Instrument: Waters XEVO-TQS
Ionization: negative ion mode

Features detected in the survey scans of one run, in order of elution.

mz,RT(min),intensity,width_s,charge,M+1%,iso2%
207.552,0.22,2.6e6,21,-,-,-
200.701,0.35,3.4e6,16,-,-,-
280.981,0.40,3.2e6,16,-,-,-
325.793,0.62,8.9e6,8,-,-,-
325.665,0.62,8.4e6,11,-,-,-
340.389,0.62,6.3e6,13,-,-,-
339.685,0.62,6.2e6,11,-,-,-
227.270,0.70,1.3e7,11,-,-,-
299.098,0.70,5.0e6,79,-,-,-
223.557,0.75,1.1e7,45,-,-,-
214.210,0.75,1.0e7,42,-,-,-
200.894,0.75,9.8e6,24,-,-,-
201.086,0.75,8.8e6,21,-,-,-
201.150,0.75,8.6e6,32,-,-,-
200.829,0.75,8.2e6,26,-,-,-
200.637,0.75,7.8e6,18,-,-,-
201.214,0.75,7.4e6,21,-,-,-
298.522,0.75,6.3e6,26,-,-,-
215.170,0.79,1.3e7,53,-,-,-
207.936,0.79,1.0e7,37,-,-,-
292.761,0.79,8.5e6,24,-,-,-
298.842,0.79,5.2e6,21,-,-,-
303.323,0.84,1.2e7,21,-,-,-
314.782,0.84,1.2e7,26,-,-,-
294.553,0.84,1.0e7,21,-,-,-
301.851,0.84,9.1e6,16,-,-,-
301.915,0.84,8.9e6,18,-,-,-
305.628,0.84,8.7e6,21,-,-,-
295.001,0.84,8.6e6,26,-,-,-
215.234,0.84,8.2e6,50,-,-,-
294.233,0.84,8.1e6,21,-,-,-
305.884,0.84,7.7e6,29,-,-,-
302.043,0.84,6.9e6,18,-,-,-
221.572,0.84,6.5e6,29,-,-,-
221.380,0.84,5.3e6,53,-,-,-
294.873,0.88,1.4e7,13,-,-,-
294.745,0.88,1.4e7,18,-,-,-
314.270,0.88,1.4e7,24,-,-,-
294.617,0.88,1.4e7,21,-,-,-
303.836,0.88,1.3e7,16,-,-,-
212.289,0.88,1.3e7,34,-,-,-
294.489,0.88,1.3e7,16,-,-,-
303.579,0.88,1.3e7,18,-,-,-
312.990,0.88,1.3e7,21,-,-,-
303.451,0.88,1.3e7,18,-,-,-
294.681,0.88,1.3e7,16,-,-,-
305.564,0.88,1.2e7,16,-,-,-
305.756,0.88,1.2e7,16,-,-,-
303.259,0.88,1.2e7,21,-,-,-
207.744,0.88,1.2e7,24,-,-,-
292.697,0.88,1.2e7,18,-,-,-
314.334,0.88,1.1e7,18,-,-,-
301.723,0.88,1.1e7,18,-,-,-
314.142,0.88,1.1e7,18,-,-,-
207.488,0.88,1.1e7,24,-,-,-
294.425,0.88,1.1e7,16,-,-,-
207.680,0.88,1.1e7,34,-,-,-
207.552,0.88,1.1e7,24,-,-,-
314.206,0.88,1.1e7,18,-,-,-
305.244,0.88,1.0e7,26,-,-,-
314.910,0.88,1.0e7,18,-,-,-
304.028,0.88,1.0e7,18,-,-,-
305.308,0.88,1.0e7,32,-,-,-
294.361,0.88,1.0e7,21,-,-,-
310.301,0.88,1.0e7,24,-,-,-
292.633,0.88,9.9e6,18,-,-,-
303.964,0.88,9.5e6,21,-,-,-
208.064,0.88,9.5e6,42,-,-,-
310.429,0.88,9.4e6,24,-,-,-
310.365,0.88,9.3e6,21,-,-,-
207.872,0.88,9.2e6,34,-,-,-
293.017,0.88,9.1e6,16,-,-,-
208.000,0.88,9.0e6,40,-,-,-
292.825,0.88,8.9e6,24,-,-,-
206.271,0.88,8.9e6,40,-,-,-
305.372,0.88,8.9e6,26,-,-,-
292.569,0.88,8.8e6,16,-,-,-
301.659,0.88,8.8e6,18,-,-,-
294.937,0.88,8.8e6,16,-,-,-
292.312,0.88,8.7e6,18,-,-,-
294.297,0.88,8.7e6,18,-,-,-
292.953,0.88,8.3e6,29,-,-,-
301.403,0.88,8.2e6,18,-,-,-
316.831,0.88,8.1e6,18,-,-,-
204.287,0.88,8.1e6,32,-,-,-
301.979,0.88,8.0e6,16,-,-,-
305.500,0.88,7.9e6,21,-,-,-
207.360,0.88,7.9e6,26,-,-,-
225.477,0.88,7.8e6,40,-,-,-
292.377,0.88,7.4e6,24,-,-,-
301.595,0.88,7.4e6,29,-,-,-
292.505,0.88,7.4e6,26,-,-,-
212.225,0.88,7.4e6,47,-,-,-
316.447,0.88,7.3e6,18,-,-,-
292.249,0.88,7.2e6,18,-,-,-
301.275,0.88,7.2e6,16,-,-,-
225.925,0.88,7.2e6,40,-,-,-
301.531,0.88,7.1e6,24,-,-,-
301.339,0.88,7.1e6,21,-,-,-
401.203,0.88,6.9e6,16,-,-,-
